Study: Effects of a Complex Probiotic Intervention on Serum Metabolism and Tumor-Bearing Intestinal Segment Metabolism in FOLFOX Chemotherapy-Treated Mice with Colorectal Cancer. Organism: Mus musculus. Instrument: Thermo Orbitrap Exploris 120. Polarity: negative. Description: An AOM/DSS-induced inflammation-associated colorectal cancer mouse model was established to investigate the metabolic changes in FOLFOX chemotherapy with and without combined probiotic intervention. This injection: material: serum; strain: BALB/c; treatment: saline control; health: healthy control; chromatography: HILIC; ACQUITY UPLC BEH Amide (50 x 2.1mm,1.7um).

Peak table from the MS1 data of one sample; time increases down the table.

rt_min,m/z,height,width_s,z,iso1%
2.09,119.946,3.6e5,15,-,-
2.09,174.001,3.3e5,8,-,-
2.09,114.024,2.4e5,8,-,-
2.09,295.190,2.3e5,5,-,-
2.09,252.979,2.1e5,6,-,-
2.09,279.997,1.9e5,5,-,-
2.09,92.927,1.9e5,5,-,-
2.09,313.050,1.5e5,5,-,-
2.09,642.339,1.4e5,3,-,-
2.09,419.047,1.2e5,4,-,-
2.09,267.232,1.2e5,23,-,-
2.09,145.050,8.2e4,5,-,-
2.10,377.195,6.7e5,2,-,-
2.10,330.202,5.2e5,3,-,-
2.11,91.029,1.8e6,3,-,-
2.11,618.339,6.3e5,3,1,38
2.11,648.349,4.2e5,3,1,40
2.11,417.118,2.2e5,2,-,-
2.11,497.310,1.4e5,3,-,-
2.11,263.058,1.2e5,6,-,-
2.11,215.013,1.0e5,3,-,-
2.11,415.305,6.0e4,6,-,-
2.11,143.034,5.8e4,6,-,-
2.12,295.129,5.7e5,3,-,-
2.12,407.279,2.7e5,5,-,-
2.12,285.206,2.4e5,4,-,-
2.12,273.170,2.4e5,5,-,-
2.12,530.277,1.7e5,3,-,-
2.12,162.939,1.6e5,30,-,-
2.12,467.299,1.6e5,4,-,-
2.12,285.270,7.5e4,63,-,-
2.12,182.929,6.5e4,7,-,-
2.12,221.799,5.8e4,5,-,-
2.12,299.258,5.3e4,11,-,-
2.12,643.086,4.9e4,7,-,-
2.13,283.081,1.2e6,3,-,-
2.13,247.013,4.1e5,9,-,-
2.13,142.050,2.7e5,3,-,-
2.13,89.046,2.6e5,2,-,-
2.13,540.271,1.7e5,3,-,-
2.13,246.980,9.3e4,6,-,-
2.13,199.169,7.0e4,15,-,-
2.13,684.101,6.2e4,6,-,-
2.13,243.967,6.1e4,11,-,-
2.13,133.031,5.6e4,6,-,-
2.13,762.583,5.6e4,4,-,-
2.14,141.016,1.4e6,3,1,6
2.14,628.381,6.5e5,3,1,30
2.14,249.078,4.7e5,4,-,-
2.14,156.990,4.0e5,8,-,-
2.14,601.345,2.3e5,3,-,-
2.14,574.326,1.7e5,3,-,-
2.14,225.926,1.5e5,16,-,-
2.14,211.946,1.2e5,14,-,-
2.14,248.081,1.2e5,3,-,-
2.14,162.982,1.0e5,23,-,-
2.14,186.087,6.6e4,8,-,-
2.14,241.092,5.8e4,3,-,-
2.14,289.036,4.3e4,10,-,-
2.14,195.932,4.1e4,12,-,-
2.14,618.274,3.6e4,4,-,-
2.16,151.061,4.1e5,5,-,-
2.16,516.272,3.1e5,3,-,-
2.16,619.456,2.5e5,8,1,48
2.16,216.980,2.1e5,4,-,-
2.16,222.076,1.7e5,4,-,-
2.16,281.175,1.5e5,15,1,18
2.16,131.071,1.4e5,4,-,-
2.16,163.840,8.3e4,14,-,-
2.16,97.040,8.3e4,6,-,-
2.16,157.123,5.6e4,28,-,-
2.16,228.992,5.0e4,12,-,-
2.16,172.029,3.7e4,11,-,-
2.16,158.082,3.5e4,8,-,-
2.16,159.064,3.1e4,4,-,-
2.16,171.138,3.0e4,15,-,-
2.16,305.123,2.8e4,3,-,-
2.16,226.011,2.5e4,12,-,-
2.17,155.009,9.3e5,3,-,-
2.17,111.020,5.8e5,3,-,-
2.17,239.986,5.1e5,3,-,-
2.17,296.072,2.6e5,4,-,-
2.17,594.339,1.8e5,6,1,29
2.17,269.054,1.2e5,4,-,-
2.17,121.029,1.0e5,18,-,-
2.17,116.928,8.3e4,18,-,-
2.17,99.008,8.0e4,9,-,-
2.17,184.061,4.1e4,3,-,-
2.18,283.190,9.9e5,4,1,20
2.18,209.948,7.8e5,16,1,12
2.18,214.076,7.5e5,2,-,-
2.18,215.053,7.1e5,3,1,11
2.18,134.894,6.4e5,11,-,-
2.18,185.042,5.3e5,3,-,-
2.18,103.045,4.0e5,2,-,-
2.18,607.346,3.4e5,2,-,-
2.18,231.027,2.7e5,3,-,-
2.18,103.044,2.7e5,2,-,-
2.18,445.076,2.2e5,3,-,-
2.18,311.185,1.3e5,4,-,-
2.18,291.039,1.2e5,3,-,-
2.18,546.295,1.1e5,4,-,-
2.18,241.118,8.0e4,4,-,-
2.18,135.894,7.7e4,9,-,-
2.18,169.834,6.6e4,12,-,-
2.18,263.201,6.1e4,4,-,-
2.18,167.836,5.1e4,8,-,-
2.18,217.877,4.8e4,25,-,-
2.18,132.900,4.4e4,4,-,-
2.18,311.295,3.8e4,38,-,-
2.18,83.025,3.8e4,7,-,-
2.18,159.029,3.8e4,6,-,-
2.18,148.040,3.6e4,35,-,-
2.18,228.027,3.5e4,15,-,-
2.18,216.880,3.5e4,12,-,-
2.18,143.107,3.4e4,14,-,-
2.18,126.056,3.1e4,10,-,-
2.18,307.190,3.0e4,4,-,-
2.18,586.277,3.0e4,8,-,-
2.18,203.989,3.0e4,11,-,-
2.19,570.339,1.3e6,4,1,26
2.19,614.365,2.9e5,2,-,-
2.19,147.066,2.0e5,3,-,-
2.19,261.028,2.0e5,4,-,-
2.19,600.350,1.9e5,4,-,-
2.19,230.996,1.6e5,2,-,-
2.19,573.314,1.2e5,4,-,-
2.19,243.898,1.2e5,15,-,-
2.19,245.083,9.5e4,4,-,-
2.19,190.858,9.2e4,14,-,-
2.19,596.354,8.7e4,4,-,-
2.19,635.282,6.5e4,9,-,-
2.19,604.287,5.6e4,11,-,-
2.19,133.050,5.3e4,2,-,-
2.19,223.027,4.4e4,7,-,-
2.19,237.185,3.9e4,15,-,-
2.19,213.185,3.4e4,15,-,-
2.19,251.201,3.0e4,9,-,-
2.19,293.211,2.5e4,16,-,-
2.20,189.040,7.2e5,3,-,-
2.20,496.303,6.0e5,3,1,23
2.20,287.057,1.2e5,3,-,-
2.20,433.113,6.8e4,3,-,-
2.20,231.067,4.6e4,6,-,-
2.20,186.863,2.9e4,10,-,-
2.22,255.159,7.6e5,4,1,12
2.22,246.991,4.1e5,3,-,-
2.22,257.175,2.9e5,4,-,-
2.22,277.110,2.2e5,3,-,-
2.22,415.196,1.5e5,3,-,-
2.22,165.837,9.1e4,15,-,-
2.22,173.026,8.3e4,10,-,-
2.22,171.102,6.6e4,60,-,-
2.22,634.334,5.1e4,4,-,-
2.22,209.942,2.2e4,4,-,-
2.23,556.324,2.4e5,4,-,-
2.23,302.054,9.8e4,3,-,-
2.23,165.076,8.8e4,4,-,-
2.23,100.022,7.6e4,4,-,-
2.23,144.012,6.2e4,4,-,-
2.23,157.011,5.6e4,4,-,-
2.23,232.997,5.5e4,5,-,-
2.23,142.975,4.3e4,7,-,-
2.23,835.529,3.1e4,4,-,-
2.23,224.803,2.6e4,10,-,-
2.23,206.974,2.4e4,7,-,-
2.24,263.113,6.2e5,3,-,-
2.24,117.055,9.6e4,6,-,-
2.24,192.855,5.9e4,14,-,-
2.24,431.097,4.3e4,4,-,-
2.24,207.050,3.4e4,5,-,-
2.25,215.072,7.7e5,3,-,-
2.25,73.029,4.3e5,4,-,-
2.25,214.076,2.0e5,2,-,-
2.25,202.987,2.0e5,6,-,-
2.25,540.329,1.8e5,4,1,22
2.25,127.001,1.6e5,8,-,-
2.25,188.971,6.7e4,4,-,-
2.25,284.124,6.7e4,3,-,-
2.25,564.329,6.4e4,4,-,-
2.25,171.946,4.3e4,7,-,-
2.25,225.185,3.9e4,18,-,-
2.25,319.227,3.6e4,13,-,-
2.25,253.020,2.5e4,22,-,-
2.25,105.989,2.4e4,13,-,-
2.25,669.084,2.4e4,4,-,-
2.25,120.020,2.4e4,22,-,-
2.26,306.057,1.1e6,4,1,9
2.26,242.077,6.7e5,4,1,8
2.26,112.985,3.3e5,18,-,-
2.26,253.144,1.3e5,7,-,-
2.26,153.030,1.1e5,4,-,-
2.26,188.092,1.1e5,3,-,-
2.26,568.360,9.7e4,6,1,30
2.26,158.118,9.7e4,4,-,-
2.26,395.099,5.9e4,4,-,-
2.26,187.009,5.5e4,4,-,-
2.26,278.054,5.2e4,4,-,-
2.26,802.558,3.7e4,4,-,-
2.26,830.589,3.2e4,4,-,-
2.26,195.138,2.0e4,7,-,-
2.26,133.106,1.8e4,17,-,-
2.28,328.039,5.2e5,4,1,11
2.28,269.066,2.4e5,3,-,-
2.28,301.020,1.2e5,4,-,-
2.28,344.013,1.1e5,4,-,-
2.28,183.041,7.2e4,4,-,-
2.28,487.131,6.6e4,3,-,-
2.28,255.046,4.8e4,30,-,-
2.28,302.098,3.6e4,4,-,-
2.29,109.040,2.1e5,12,-,-
2.29,249.185,1.7e5,4,1,20
2.29,337.236,2.2e4,4,-,-
2.29,599.318,1.9e4,4,-,-
2.29,193.025,1.7e4,15,-,-
2.30,182.988,4.0e4,38,-,-
2.30,346.140,3.9e4,5,-,-
2.30,393.263,3.5e4,5,-,-
2.30,213.882,2.9e4,14,-,-
2.30,872.692,2.4e4,7,-,-
2.30,219.875,1.9e4,14,-,-
2.30,164.035,1.9e4,14,-,-
2.31,556.361,1.7e5,3,-,-
2.31,271.191,7.9e4,10,-,-
2.31,263.165,7.3e4,5,-,-
2.31,135.971,2.1e4,22,-,-
2.31,282.178,2.0e4,6,-,-
2.33,216.981,1.9e5,4,-,-
2.33,816.574,1.7e5,6,1,47
2.33,307.154,1.4e5,5,1,25
2.33,844.605,1.2e5,5,1,47
2.33,843.657,8.1e4,2,-,-
2.33,840.574,8.1e4,7,1,50
2.33,868.605,7.2e4,4,1,54
2.33,818.589,6.9e4,7,1,29
2.33,864.573,6.2e4,3,-,-
2.33,309.170,4.5e4,5,-,-
2.33,265.180,2.7e4,4,-,-
2.33,194.045,2.6e4,4,-,-
2.33,159.064,2.4e4,15,-,-
2.34,230.996,4.7e5,4,1,12
2.34,357.135,4.5e4,5,-,-
2.34,241.144,2.1e4,16,-,-
2.34,156.005,2.0e4,21,-,-
2.35,277.073,1.6e5,11,1,11
2.35,309.100,5.8e4,3,-,-
2.35,410.200,4.2e4,3,-,-
2.35,276.076,3.5e4,10,-,-
2.35,252.978,2.5e4,3,-,-
2.36,269.175,3.9e5,5,1,17
2.36,267.159,7.7e4,5,-,-
2.36,617.272,6.5e4,5,-,-
2.36,223.170,5.9e4,5,-,-
2.36,345.137,5.5e4,3,-,-
2.36,686.329,4.9e4,3,-,-
2.36,172.097,3.2e4,6,-,-
2.36,186.077,2.5e4,10,-,-
2.36,227.103,2.3e4,3,-,-
2.36,146.958,2.0e4,14,-,-
2.38,662.329,9.9e4,3,1,33
2.38,325.201,2.1e4,8,-,-
2.39,257.175,2.7e5,6,1,15
2.39,642.361,6.3e4,2,-,-
2.39,295.154,4.8e4,5,-,-
2.39,222.951,3.8e4,27,-,-
2.39,640.344,3.1e4,5,-,-
2.42,283.077,7.0e5,6,1,8
2.42,188.082,5.7e5,4,1,11
2.42,242.051,4.1e5,9,-,-
2.42,256.058,1.8e5,6,-,-
2.42,638.329,8.6e4,3,-,-
2.42,251.078,7.7e4,5,-,-
2.42,220.082,2.3e4,23,-,-
2.43,386.200,7.8e4,3,-,-
2.43,525.033,5.9e4,4,-,-
2.43,614.330,4.5e4,2,-,-
2.43,175.097,2.6e4,4,-,-
2.43,225.795,1.8e4,8,-,-
2.44,215.032,5.3e5,9,1,7
2.44,285.093,1.2e5,4,-,-
2.44,309.170,7.9e4,3,-,-
2.44,236.078,5.0e4,4,-,-
2.44,195.810,4.9e4,4,-,-
2.44,258.074,4.2e4,4,-,-
2.44,273.090,3.5e4,3,-,-
2.44,265.180,3.0e4,4,-,-
2.44,144.102,3.0e4,4,-,-
2.44,222.098,2.9e4,4,-,-
2.44,319.139,2.5e4,3,-,-
2.44,412.182,2.5e4,4,-,-
2.45,109.040,3.3e5,5,-,-
2.45,643.287,3.3e5,3,-,-
2.45,130.050,3.2e5,4,1,7
2.45,704.264,2.1e5,2,-,-
2.45,701.290,2.0e5,2,-,-
2.45,384.184,1.8e5,3,1,21
2.45,236.004,4.8e4,23,-,-
2.45,261.087,4.6e4,3,-,-
2.45,243.054,3.3e4,9,-,-
2.45,367.104,2.4e4,6,-,-
2.45,536.112,1.9e4,7,-,-
2.45,299.073,1.7e4,5,-,-
2.45,163.061,1.7e4,8,-,-
2.46,141.016,1.8e6,11,-,-
2.46,253.092,3.6e5,4,1,12
2.46,599.319,3.3e5,2,1,29
2.46,193.071,2.3e5,4,-,-
2.46,255.159,9.3e4,8,1,18
2.46,202.108,8.4e4,3,-,-
2.46,229.048,5.0e4,3,-,-
2.46,117.055,4.6e4,4,-,-
2.46,249.149,4.0e4,3,-,-
2.46,293.139,3.7e4,3,-,-
2.46,249.097,2.1e4,6,-,-
2.46,211.170,2.0e4,3,-,-
2.46,317.074,1.8e4,8,-,-
2.46,92.025,1.7e4,6,-,-
2.48,244.896,3.1e4,15,-,-
2.48,270.108,2.0e4,3,-,-
2.48,146.974,2.0e4,7,-,-
2.49,595.287,1.3e6,2,-,-
2.49,429.082,9.4e4,3,-,-
2.49,261.006,3.9e4,5,-,-
2.49,197.851,1.7e4,8,-,-
2.50,491.336,3.6e4,7,-,-
2.52,237.097,4.5e4,4,-,-
2.53,254.014,1.5e5,29,-,-
2.53,382.168,9.2e4,2,-,-
2.53,359.150,9.0e4,4,-,-
2.53,299.185,5.7e4,4,-,-
2.53,158.938,5.4e4,4,-,-
2.53,390.212,4.8e4,3,-,-
2.53,159.056,4.8e4,13,-,-
2.53,352.212,3.4e4,27,-,-
2.53,485.067,3.2e4,13,-,-
2.53,274.104,3.1e4,5,-,-
2.53,220.031,3.1e4,4,-,-
2.53,544.266,3.0e4,8,-,-
2.53,135.045,2.9e4,5,-,-
2.53,101.060,2.7e4,4,-,-
2.53,143.071,2.7e4,30,-,-
2.53,127.026,2.4e4,7,-,-
2.53,348.041,2.3e4,7,-,-
2.53,185.154,1.9e4,32,-,-
2.53,251.095,1.9e4,7,-,-
2.54,98.024,1.5e6,11,1,4
2.54,701.289,8.7e5,2,1,34
2.54,358.168,8.3e5,3,1,18
2.54,704.264,6.6e5,3,1,28
2.54,109.040,5.4e5,4,1,7
2.54,717.263,4.4e5,2,-,-
2.54,327.216,3.7e5,3,1,29
2.54,341.083,3.6e5,11,-,-
2.54,720.238,3.5e5,3,1,31
2.54,73.029,2.7e5,3,-,-
2.54,106.041,2.7e5,10,-,-
2.54,102.038,2.5e5,11,-,-
2.54,181.000,2.5e5,4,-,-
2.54,677.245,2.2e5,2,-,-
2.54,139.026,2.1e5,3,-,-
2.54,165.005,2.1e5,4,-,-
2.54,194.905,1.9e5,4,-,-
2.54,140.010,1.8e5,3,-,-
2.54,777.276,1.8e5,3,-,-
2.54,134.865,1.5e5,29,-,-
2.54,693.218,1.5e5,2,-,-
2.54,212.023,1.4e5,3,-,-
2.54,96.020,1.4e5,3,-,-
2.54,267.993,1.4e5,4,-,-
2.54,799.263,1.3e5,2,-,-
2.54,298.069,1.3e5,8,-,-
2.54,314.064,1.3e5,4,-,-
2.54,204.029,1.3e5,6,-,-
2.54,184.012,1.2e5,3,-,-
2.54,229.064,1.1e5,3,-,-
2.54,245.092,1.1e5,3,-,-
2.54,248.092,1.1e5,3,-,-
2.54,253.144,1.1e5,4,-,-
2.54,197.092,1.1e5,10,-,-
2.54,145.014,1.1e5,10,-,-
2.54,124.039,1.1e5,29,-,-
2.54,395.099,1.0e5,2,-,-
2.54,283.067,1.0e5,3,-,-
2.54,95.025,8.6e4,12,-,-
2.54,136.863,8.0e4,13,-,-
2.54,197.807,7.9e4,3,-,-
2.54,169.833,7.9e4,2,-,-
2.54,160.040,7.8e4,6,-,-
2.54,356.170,7.5e4,6,-,-
2.54,97.004,7.3e4,3,-,-
2.54,200.042,6.9e4,4,-,-
2.54,203.045,6.8e4,14,-,-
2.54,163.840,6.7e4,4,-,-
2.54,255.821,6.6e4,4,-,-
2.54,195.810,6.3e4,3,-,-
2.54,341.110,6.1e4,2,-,-
2.54,157.036,5.8e4,4,-,-
2.54,257.818,5.8e4,3,-,-
2.54,135.894,5.3e4,5,-,-
2.54,300.951,5.2e4,4,-,-
